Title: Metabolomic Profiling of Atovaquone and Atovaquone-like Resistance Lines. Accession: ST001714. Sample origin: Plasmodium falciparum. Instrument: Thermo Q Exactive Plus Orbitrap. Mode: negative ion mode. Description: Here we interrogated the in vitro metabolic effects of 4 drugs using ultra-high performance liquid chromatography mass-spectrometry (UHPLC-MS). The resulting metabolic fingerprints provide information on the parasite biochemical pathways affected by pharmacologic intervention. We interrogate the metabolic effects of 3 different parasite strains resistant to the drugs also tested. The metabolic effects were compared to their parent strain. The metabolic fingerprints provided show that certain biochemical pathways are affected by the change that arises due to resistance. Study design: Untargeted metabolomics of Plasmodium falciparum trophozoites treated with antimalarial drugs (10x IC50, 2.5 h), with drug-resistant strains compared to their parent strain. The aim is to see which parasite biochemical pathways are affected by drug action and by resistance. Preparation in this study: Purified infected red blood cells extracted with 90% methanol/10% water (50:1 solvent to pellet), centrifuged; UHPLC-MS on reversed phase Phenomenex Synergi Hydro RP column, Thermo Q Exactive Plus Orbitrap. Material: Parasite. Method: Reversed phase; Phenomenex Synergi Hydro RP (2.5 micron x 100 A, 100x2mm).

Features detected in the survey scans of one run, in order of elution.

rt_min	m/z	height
18.68	257.187	2.5e5
18.68	301.213	1.9e5
18.68	536.370	1.8e5
18.68	399.287	1.7e5
18.68	484.339	1.7e5
18.68	539.370	1.7e5
18.68	266.212	1.5e5
18.68	384.312	1.5e5
18.68	467.313	1.5e5
18.68	553.386	1.4e5
18.68	250.145	1.2e5
18.68	521.360	1.2e5
18.68	356.281	1.1e5
18.68	272.150	1.1e5
18.68	360.293	9.9e4
18.68	498.355	8.8e4
18.68	580.396	8.3e4
18.68	582.376	6.8e4
18.68	550.386	6.6e4
18.68	400.271	5.6e4
18.68	555.365	4.9e4
18.68	520.375	4.9e4
18.68	451.354	4.8e4
18.68	450.235	4.6e4
18.68	566.381	4.6e4
18.69	588.956	2.7e5
18.69	537.355	2.1e5
18.69	345.189	1.8e5
18.69	451.318	1.6e5
18.69	341.985	1.4e5
18.69	404.242	1.2e5
18.69	392.208	1.1e5
18.69	383.292	9.6e4
18.69	538.386	9.0e4
18.69	354.265	8.5e4
18.69	277.169	7.3e4
18.69	276.137	7.3e4
18.69	422.291	7.2e4
18.69	503.310	7.1e4
18.69	535.448	6.6e4
18.69	438.323	6.2e4
18.69	482.360	5.6e4
18.69	423.287	5.5e4
18.69	384.276	5.3e4
18.69	322.179	5.3e4
18.69	568.396	5.0e4
18.69	317.164	4.8e4
18.69	438.286	4.8e4
18.70	370.260	2.7e5
18.70	551.370	7.0e4
18.70	592.397	5.3e4
18.71	305.173	2.5e5
18.71	540.402	2.2e5
18.71	366.192	1.3e5
18.71	352.250	5.6e4
18.72	317.216	2.2e5
18.72	342.265	1.5e5
18.72	410.291	8.4e4
18.72	387.177	6.5e4
18.72	554.381	6.3e4
18.72	282.244	6.1e4
18.72	362.198	5.3e4
18.72	349.213	5.0e4
18.73	523.375	2.6e5
18.73	402.211	2.3e5
18.73	310.166	2.2e5
18.73	441.333	1.8e5
18.73	370.223	1.4e5
18.73	401.215	1.2e5
18.73	305.098	1.0e5
18.73	596.428	8.8e4
18.73	593.381	8.3e4
18.73	365.182	6.8e4
18.73	300.237	5.3e4
18.73	382.260	5.0e4
18.73	386.274	4.9e4
18.74	339.229	2.8e5
18.74	579.402	2.0e5
18.74	411.323	4.9e4
18.74	609.413	4.8e4
18.75	303.192	2.1e5
18.75	565.386	6.6e4
18.75	365.354	6.2e4
18.76	425.339	3.0e5
18.76	442.317	1.2e5
18.76	322.899	8.7e4
18.76	595.397	6.8e4
18.77	581.417	1.4e5
18.77	255.171	1.2e5
18.77	414.370	8.9e4
18.77	510.363	7.6e4
18.77	510.391	7.1e4
18.77	317.250	6.0e4
18.77	273.190	5.9e4
18.77	261.171	5.3e4
18.78	395.292	2.1e5
18.78	379.224	1.2e5
18.78	597.412	7.5e4
18.78	320.219	6.1e4
18.80	320.181	1.6e5
